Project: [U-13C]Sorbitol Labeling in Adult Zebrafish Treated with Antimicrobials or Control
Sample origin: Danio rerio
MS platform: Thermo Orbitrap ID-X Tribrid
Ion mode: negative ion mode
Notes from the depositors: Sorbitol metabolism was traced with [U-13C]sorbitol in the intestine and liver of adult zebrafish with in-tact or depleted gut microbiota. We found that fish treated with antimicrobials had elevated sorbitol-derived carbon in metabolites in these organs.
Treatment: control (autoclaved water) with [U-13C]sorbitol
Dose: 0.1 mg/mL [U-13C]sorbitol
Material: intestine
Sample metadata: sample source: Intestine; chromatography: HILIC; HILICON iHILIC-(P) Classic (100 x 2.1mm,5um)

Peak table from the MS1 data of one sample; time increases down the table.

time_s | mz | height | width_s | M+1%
786 | 116.072 | 1.7e4 | 58 | -
786 | 248.973 | 6.9e3 | 64 | -
786 | 143.107 | 4.2e3 | 60 | -
787 | 89.024 | 1.4e5 | 3 | -
787 | 123.902 | 1.1e5 | 20 | -
787 | 125.900 | 4.4e4 | 5 | -
787 | 111.020 | 5.5e3 | 43 | -
787 | 341.025 | 4.7e3 | 7 | 17
788 | 125.900 | 2.7e4 | 4 | -
788 | 119.037 | 1.4e4 | 13 | -
788 | 142.996 | 4.8e3 | 51 | -
788 | 174.961 | 4.1e3 | 11 | -
789 | 275.088 | 4.2e3 | 7 | -
789 | 168.981 | 1.9e4 | 7 | -
790 | 89.024 | 1.3e5 | 4 | -
790 | 141.013 | 6.5e3 | 4 | -
791 | 89.025 | 1.3e5 | 2 | -
791 | 120.038 | 2.1e4 | 11 | 10
791 | 119.038 | 7.1e3 | 9 | -
791 | 162.939 | 3.9e3 | 4 | -
792 | 112.987 | 7.5e3 | 14 | -
793 | 89.025 | 1.2e5 | 4 | -
793 | 112.988 | 5.1e3 | 10 | -
793 | 201.027 | 3.6e3 | 4 | -
793 | 156.947 | 1.1e4 | 4 | -
793 | 250.039 | 5.3e3 | 5 | -
794 | 99.007 | 9.1e3 | 2 | -
794 | 118.993 | 6.3e3 | 6 | -
795 | 173.009 | 4.2e3 | 4 | -
795 | 112.052 | 4.8e3 | 4 | -
795 | 101.025 | 4.6e3 | 5 | -
795 | 212.914 | 4.3e3 | 7 | -
796 | 158.994 | 2.5e4 | 3 | -
797 | 180.030 | 1.8e4 | 5 | -
798 | 179.046 | 4.7e3 | 11 | -
798 | 114.980 | 1.4e4 | 13 | -
798 | 147.947 | 1.4e4 | 6 | -
798 | 157.996 | 8.6e3 | 9 | -
799 | 156.928 | 7.3e3 | 7 | -
799 | 149.945 | 5.5e3 | 5 | -
799 | 158.970 | 2.7e4 | 15 | 7
799 | 294.903 | 2.6e4 | 9 | -
799 | 159.965 | 6.9e3 | 10 | -
799 | 157.027 | 6.1e3 | 5 | -
800 | 157.000 | 1.2e4 | 8 | -
800 | 78.959 | 1.1e4 | 4 | -
800 | 103.041 | 5.2e3 | 6 | -
800 | 212.959 | 4.5e3 | 8 | -
800 | 142.975 | 3.2e4 | 13 | -
800 | 392.881 | 1.4e4 | 9 | -
800 | 132.946 | 8.4e3 | 13 | -
800 | 97.977 | 4.7e3 | 8 | -
801 | 310.935 | 9.9e4 | 8 | -
801 | 505.989 | 3.7e4 | 7 | 9
801 | 114.981 | 1.0e4 | 6 | -
801 | 158.985 | 8.7e3 | 3 | -
801 | 490.858 | 6.3e3 | 8 | -
801 | 296.901 | 5.5e3 | 8 | -
801 | 548.900 | 9.2e3 | 8 | -
801 | 210.962 | 4.4e3 | 5 | -
801 | 149.944 | 4.1e3 | 8 | -
801 | 293.486 | 3.9e3 | 10 | -
802 | 408.912 | 3.3e4 | 8 | 9
802 | 543.945 | 1.6e4 | 6 | 11
802 | 394.879 | 5.5e3 | 6 | -
802 | 293.178 | 4.1e3 | 6 | -
802 | 75.009 | 3.9e3 | 7 | -
802 | 450.923 | 6.0e4 | 7 | 11
802 | 426.023 | 1.2e4 | 8 | -
802 | 217.005 | 9.7e3 | 4 | -
802 | 212.957 | 7.3e3 | 12 | -
802 | 180.032 | 5.7e3 | 9 | -
802 | 581.901 | 5.1e3 | 7 | -
802 | 356.942 | 3.7e3 | 7 | -
803 | 506.889 | 7.8e3 | 9 | -
803 | 173.423 | 6.1e3 | 6 | -
803 | 311.938 | 5.4e3 | 7 | -
803 | 252.491 | 3.9e3 | 7 | -
803 | 312.933 | 1.6e4 | 8 | -
803 | 96.970 | 4.0e3 | 11 | -
804 | 255.974 | 6.8e3 | 9 | -
804 | 314.980 | 4.6e3 | 7 | -
804 | 263.475 | 4.2e3 | 8 | -
804 | 604.821 | 4.2e3 | 8 | -
804 | 158.994 | 7.0e4 | 3 | -
804 | 212.907 | 8.3e3 | 3 | -
805 | 156.986 | 3.7e4 | 12 | -
805 | 157.001 | 1.7e4 | 15 | -
805 | 446.823 | 9.2e3 | 8 | -
805 | 156.974 | 8.1e3 | 10 | -
805 | 452.902 | 7.4e3 | 9 | -
805 | 130.088 | 5.2e3 | 3 | -
805 | 506.844 | 3.5e4 | 7 | 10
805 | 410.865 | 2.5e4 | 6 | -
805 | 162.983 | 1.1e4 | 6 | -
805 | 156.981 | 1.1e4 | 11 | -
806 | 157.005 | 1.0e4 | 11 | -
806 | 78.959 | 7.1e4 | 2 | -
806 | 156.986 | 5.9e4 | 2 | -
806 | 544.800 | 8.8e3 | 7 | -
806 | 97.977 | 4.4e3 | 7 | -
807 | 256.947 | 1.1e4 | 12 | -
807 | 562.766 | 1.1e4 | 6 | -
807 | 141.013 | 6.6e3 | 4 | -
807 | 426.833 | 7.0e4 | 6 | 2
807 | 158.994 | 6.1e4 | 6 | -
807 | 464.789 | 4.2e4 | 7 | -
807 | 184.987 | 9.6e3 | 7 | -
807 | 466.787 | 8.3e3 | 6 | -
807 | 354.925 | 7.8e3 | 8 | -
807 | 160.993 | 7.1e3 | 12 | -
807 | 213.916 | 6.8e3 | 10 | -
808 | 388.877 | 8.2e4 | 7 | 3
808 | 175.960 | 3.9e4 | 10 | -
808 | 222.941 | 6.9e3 | 8 | -
808 | 348.846 | 5.2e3 | 7 | -
808 | 132.947 | 5.0e3 | 7 | -
808 | 308.901 | 4.9e3 | 6 | -
808 | 410.846 | 3.8e3 | 9 | -
808 | 184.985 | 1.8e4 | 8 | -
808 | 73.030 | 5.5e3 | 2 | -
809 | 143.970 | 5.6e3 | 13 | -
809 | 350.922 | 1.1e5 | 8 | -
809 | 434.948 | 1.6e4 | 7 | -
809 | 212.919 | 1.3e4 | 6 | -
809 | 310.882 | 8.6e3 | 8 | -
809 | 546.792 | 5.2e3 | 6 | -
809 | 330.870 | 5.0e3 | 6 | -
809 | 528.826 | 4.7e3 | 6 | -
809 | 337.977 | 4.3e3 | 7 | -
810 | 448.815 | 1.9e4 | 8 | -
810 | 490.870 | 1.8e4 | 7 | -
810 | 338.969 | 9.4e3 | 10 | -
810 | 430.849 | 6.0e3 | 6 | -
810 | 492.869 | 3.8e3 | 7 | -
810 | 255.235 | 7.1e3 | 21 | -
810 | 394.891 | 6.1e3 | 5 | -
810 | 348.836 | 6.1e3 | 7 | -
811 | 294.960 | 2.0e4 | 8 | -
811 | 99.007 | 1.2e4 | 3 | -
811 | 194.939 | 8.5e3 | 6 | -
811 | 295.919 | 7.6e3 | 9 | -
811 | 174.947 | 7.3e3 | 10 | -
811 | 436.946 | 4.3e3 | 8 | -
811 | 392.893 | 6.7e4 | 8 | 5
811 | 392.938 | 1.1e4 | 8 | -
811 | 256.949 | 6.6e3 | 11 | -
811 | 158.950 | 4.3e3 | 5 | -
812 | 336.972 | 7.7e4 | 8 | 8
812 | 174.953 | 4.7e4 | 7 | -
812 | 174.954 | 4.0e4 | 4 | -
812 | 410.859 | 2.6e4 | 7 | -
812 | 296.914 | 1.7e4 | 6 | -
812 | 194.937 | 1.5e4 | 5 | -
812 | 272.927 | 1.1e4 | 4 | -
812 | 332.862 | 9.0e3 | 4 | -
812 | 278.929 | 8.7e3 | 6 | -
812 | 98.956 | 8.6e3 | 5 | -
812 | 414.875 | 8.5e3 | 7 | -
812 | 332.872 | 6.3e3 | 8 | -
812 | 232.893 | 5.3e3 | 6 | -
812 | 512.852 | 4.8e3 | 7 | -
812 | 376.907 | 4.6e3 | 9 | -
812 | 370.818 | 4.0e3 | 5 | -
812 | 516.953 | 3.9e3 | 7 | -
812 | 272.924 | 1.6e4 | 8 | -
812 | 216.921 | 8.9e3 | 7 | -
812 | 162.983 | 8.7e3 | 5 | -
812 | 314.896 | 7.8e3 | 6 | -
812 | 196.983 | 6.2e3 | 7 | -
812 | 180.032 | 4.8e3 | 6 | -
813 | 432.841 | 2.0e4 | 7 | -
813 | 474.897 | 1.7e4 | 7 | -
813 | 376.964 | 1.6e4 | 7 | -
813 | 530.819 | 6.3e3 | 6 | -
813 | 276.940 | 4.3e3 | 6 | -
813 | 216.919 | 1.2e4 | 6 | -
813 | 89.025 | 1.0e4 | 4 | -
813 | 140.964 | 8.8e3 | 3 | -
813 | 240.992 | 8.7e3 | 7 | -
813 | 360.932 | 6.5e3 | 3 | -
813 | 442.935 | 4.9e3 | 6 | -
813 | 240.000 | 4.7e3 | 7 | -
813 | 396.900 | 4.3e3 | 5 | -
814 | 141.013 | 5.1e4 | 5 | 11
814 | 298.922 | 1.1e4 | 6 | -
814 | 458.968 | 6.1e3 | 7 | -
814 | 354.844 | 5.3e3 | 5 | -
814 | 278.932 | 4.6e3 | 7 | -
814 | 79.958 | 3.7e3 | 4 | -
814 | 141.009 | 1.3e4 | 10 | -
814 | 141.007 | 1.2e4 | 4 | -
814 | 178.965 | 1.2e4 | 6 | -
814 | 140.987 | 1.0e4 | 2 | -
814 | 322.000 | 9.1e3 | 9 | -
814 | 500.978 | 6.1e3 | 7 | -
814 | 240.994 | 5.3e3 | 11 | -
814 | 103.041 | 3.9e3 | 18 | -
815 | 376.920 | 6.6e4 | 9 | 6
815 | 141.006 | 1.1e4 | 4 | -
